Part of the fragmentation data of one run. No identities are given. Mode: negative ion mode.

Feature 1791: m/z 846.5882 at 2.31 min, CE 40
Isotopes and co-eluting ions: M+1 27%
78.959:84 105.856:8 125.001:38 133.961:9 152.996:21 227.253:10 279.233:100 281.248:14 283.265:69 304.231:9 304.278:10 447.287:18 494.315:10 504.723:8 725.510:16 726.512:15

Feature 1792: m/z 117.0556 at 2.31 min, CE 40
99.926:100

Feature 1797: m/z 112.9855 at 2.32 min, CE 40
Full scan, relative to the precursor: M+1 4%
65.864:4 68.996:100 92.332:5

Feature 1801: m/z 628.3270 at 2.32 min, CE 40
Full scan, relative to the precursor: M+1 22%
78.959:100 125.001:16 152.996:97 256.741:15 327.232:17 341.250:17 481.237:56 507.250:17

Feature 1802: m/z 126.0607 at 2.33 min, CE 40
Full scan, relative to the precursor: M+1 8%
57.629:24 61.822:27 71.852:25 77.467:24 79.233:30 105.504:25 120.994:23 124.342:26 126.061:100

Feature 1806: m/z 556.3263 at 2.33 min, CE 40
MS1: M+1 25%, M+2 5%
78.959:75 96.970:12 125.001:35 140.904:9 152.996:63 180.019:20 255.233:100 409.238:75 435.253:27

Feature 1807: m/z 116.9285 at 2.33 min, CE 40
100.926:100

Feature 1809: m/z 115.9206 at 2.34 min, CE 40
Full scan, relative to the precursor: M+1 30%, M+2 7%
99.926:40 115.921:100

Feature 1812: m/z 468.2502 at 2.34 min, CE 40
78.959:100 96.969:15 111.957:10 120.970:5 125.001:32 152.996:10 180.019:19 195.009:5 199.038:6 255.234:41 269.214:10 451.249:7

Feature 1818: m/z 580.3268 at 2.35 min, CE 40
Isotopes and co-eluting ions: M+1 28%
78.959:80 125.001:33 151.872:17 152.996:81 227.087:18 227.109:35 279.233:77 304.250:31 340.775:15 378.767:15 390.276:16 420.803:16 433.235:100 459.251:31 460.259:18

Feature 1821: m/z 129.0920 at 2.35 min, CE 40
53.078:11 55.915:12 60.066:11 61.033:12 62.973:10 69.090:11 80.109:11 87.992:10 90.082:11 90.949:12 99.938:11 110.072:11 120.152:12 121.978:10 124.156:13 129.092:100

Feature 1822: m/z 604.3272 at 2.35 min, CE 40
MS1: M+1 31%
78.959:86 96.084:25 152.996:100 303.232:35 316.805:23 331.971:28 457.235:56 483.251:30

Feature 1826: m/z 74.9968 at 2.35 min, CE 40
53.371:90 60.294:85 67.493:100 68.760:90 68.764:85

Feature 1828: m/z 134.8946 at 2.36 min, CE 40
99.926:5 134.895:100

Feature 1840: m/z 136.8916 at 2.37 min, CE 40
65.002:2 93.034:2 99.926:5 102.907:1 136.892:100

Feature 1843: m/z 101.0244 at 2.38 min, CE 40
52.981:100

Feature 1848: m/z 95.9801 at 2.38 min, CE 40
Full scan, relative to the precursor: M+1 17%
77.970:100 95.980:31

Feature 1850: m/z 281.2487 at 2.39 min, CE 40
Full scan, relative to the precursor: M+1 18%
70.311:1 70.316:1 188.198:1 226.513:1 281.249:100

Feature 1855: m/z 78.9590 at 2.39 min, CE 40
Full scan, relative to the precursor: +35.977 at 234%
56.466:2 61.503:2 63.962:3 78.959:100

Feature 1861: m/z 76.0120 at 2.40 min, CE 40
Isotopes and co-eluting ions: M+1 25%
60.583:14 76.012:100

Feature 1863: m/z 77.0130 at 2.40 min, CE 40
59.967:33 59.985:100 77.013:54

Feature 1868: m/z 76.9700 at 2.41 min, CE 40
59.967:3 59.985:9 61.960:1 61.964:2 76.970:100

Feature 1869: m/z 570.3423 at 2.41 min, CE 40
78.959:100 102.044:30 142.978:35 152.996:80 255.232:58 269.863:33

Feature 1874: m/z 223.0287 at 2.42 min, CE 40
59.014:1 59.967:1 74.991:12 93.001:3 149.010:9 150.988:1 179.145:1 206.997:5 223.029:100

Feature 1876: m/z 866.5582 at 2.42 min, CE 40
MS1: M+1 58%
78.959:60 125.001:21 226.737:18 255.233:100 304.272:12 327.232:20 341.250:20

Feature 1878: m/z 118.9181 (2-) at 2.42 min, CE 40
99.926:5 101.924:72 102.923:10 118.918:100

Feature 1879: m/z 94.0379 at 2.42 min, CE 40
66.035:4 66.043:2 75.990:1 76.970:13 94.038:100

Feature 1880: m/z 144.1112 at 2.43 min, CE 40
98.094:24 99.926:100 144.111:45

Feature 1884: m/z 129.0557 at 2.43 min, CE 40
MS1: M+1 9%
50.395:97 63.806:90 84.113:96 97.734:93 118.634:100

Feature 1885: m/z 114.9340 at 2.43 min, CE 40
97.931:33 104.979:2 114.934:100

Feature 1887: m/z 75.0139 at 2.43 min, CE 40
59.104:99 59.254:96 59.874:94 67.688:100 68.752:94

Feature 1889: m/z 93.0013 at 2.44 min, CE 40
65.040:100 73.011:33 74.991:86 76.988:57 93.001:35

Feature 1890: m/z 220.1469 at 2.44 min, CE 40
148.053:7 205.124:29 220.147:100

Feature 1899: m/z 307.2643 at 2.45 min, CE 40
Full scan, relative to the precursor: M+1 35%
87.045:11 96.960:4 191.121:3 206.094:3 237.124:11 307.265:100

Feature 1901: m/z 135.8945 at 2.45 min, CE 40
80.965:4 100.926:4 106.029:2 109.942:35 135.895:100

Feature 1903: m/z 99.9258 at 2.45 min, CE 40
52.262:1 56.461:1 68.217:1 74.849:1 88.357:1 99.926:100

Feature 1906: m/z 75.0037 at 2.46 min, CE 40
71.697:100

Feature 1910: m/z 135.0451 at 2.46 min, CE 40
99.926:100 135.045:26

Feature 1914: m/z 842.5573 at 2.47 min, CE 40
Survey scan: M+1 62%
78.959:88 85.027:12 125.001:30 152.996:13 255.233:100 279.234:69 303.232:60 304.255:20 709.193:13

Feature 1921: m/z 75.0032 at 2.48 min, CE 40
71.841:100

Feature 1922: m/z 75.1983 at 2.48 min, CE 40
62.357:100

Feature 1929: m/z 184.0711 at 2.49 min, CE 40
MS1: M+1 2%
138.066:4 140.081:100 184.071:86

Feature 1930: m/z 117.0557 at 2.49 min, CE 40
99.926:100

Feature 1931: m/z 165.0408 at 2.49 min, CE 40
74.991:9 91.022:4 147.045:5 149.010:100 165.041:19

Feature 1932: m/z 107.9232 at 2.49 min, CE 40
99.926:100 100.926:7

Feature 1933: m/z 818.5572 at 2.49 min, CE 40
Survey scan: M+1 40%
71.014:6 78.959:77 125.001:32 152.996:11 163.017:4 179.011:6 226.838:6 255.234:84 278.225:5 279.233:100 281.247:4 293.249:4 419.256:14 697.485:15 698.492:10 741.536:7 756.556:5

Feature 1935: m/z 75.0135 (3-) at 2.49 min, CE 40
50.163:76 58.358:100 60.784:81 149.991:90

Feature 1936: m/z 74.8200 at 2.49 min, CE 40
50.796:86 69.447:100 73.136:89

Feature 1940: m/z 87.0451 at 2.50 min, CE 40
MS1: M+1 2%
66.810:4 69.329:3 87.045:100

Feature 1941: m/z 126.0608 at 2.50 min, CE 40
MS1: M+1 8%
64.848:23 82.070:19 84.119:18 103.181:18 116.542:18 126.061:100

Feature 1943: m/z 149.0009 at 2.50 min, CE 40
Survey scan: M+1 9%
74.991:10 78.959:100 96.970:4 148.999:61

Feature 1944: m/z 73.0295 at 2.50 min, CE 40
72.993:1 73.030:100

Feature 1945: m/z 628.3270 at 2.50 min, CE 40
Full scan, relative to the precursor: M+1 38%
78.959:100 113.067:15 122.985:14 152.997:96 297.259:12 327.231:19 328.367:15 341.246:19 397.265:13 481.238:59 567.410:15

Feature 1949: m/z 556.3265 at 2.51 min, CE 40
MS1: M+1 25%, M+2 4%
64.894:9 64.898:10 74.968:9 78.959:100 96.969:11 125.001:33 152.996:62 155.101:11 168.894:12 180.020:31 238.088:15 255.233:100 300.796:12 409.237:97 435.254:28 494.323:16 525.428:12

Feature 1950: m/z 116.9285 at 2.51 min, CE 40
100.926:100

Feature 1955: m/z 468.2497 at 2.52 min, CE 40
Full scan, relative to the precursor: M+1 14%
78.959:100 96.970:13 111.957:13 125.001:35 152.996:10 180.019:14 181.027:5 195.006:6 255.233:41 269.213:8 304.242:4 451.248:5

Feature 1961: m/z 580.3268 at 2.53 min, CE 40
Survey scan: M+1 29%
78.959:100 96.866:7 122.985:7 125.001:19 152.996:91 182.974:8 208.142:9 227.114:13 279.233:92 304.264:16 319.318:8 433.236:63 459.250:27

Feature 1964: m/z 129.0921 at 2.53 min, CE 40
62.763:16 70.296:17 74.181:16 76.908:15 81.013:15 90.217:16 125.759:16 129.092:100

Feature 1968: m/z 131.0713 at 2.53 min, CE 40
84.052:19 85.066:67 100.934:97 115.921:100 131.072:36

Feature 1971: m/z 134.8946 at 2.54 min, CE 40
58.090:1 59.073:1 99.926:6 134.895:100

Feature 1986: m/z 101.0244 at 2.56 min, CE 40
99.926:17 100.926:17 100.934:56 101.061:100

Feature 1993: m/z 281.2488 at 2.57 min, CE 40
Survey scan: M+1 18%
68.060:1 218.119:1 281.249:100

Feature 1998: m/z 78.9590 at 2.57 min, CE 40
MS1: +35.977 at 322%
53.072:2 63.962:3 78.959:100

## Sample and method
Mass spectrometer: Thermo Q Exactive HF-X Orbitrap
Sample: run type: pooled QC; method: negative ion data-dependent MS/MS; material: Blood (serum); chromatography: HILIC; SeQuant ZIC- pHILIC (150 x 2.1mm,5um)
Dataset: Aromatic Microbial Metabolite Hippuric Acid Potentiates Pro-Inflammatory Responses in Macrophages through TLR-MyD88 Signaling and Lipid Remodeling - Non-targeted metabolomics of C57BL/6 mice infected with Escherichia coli
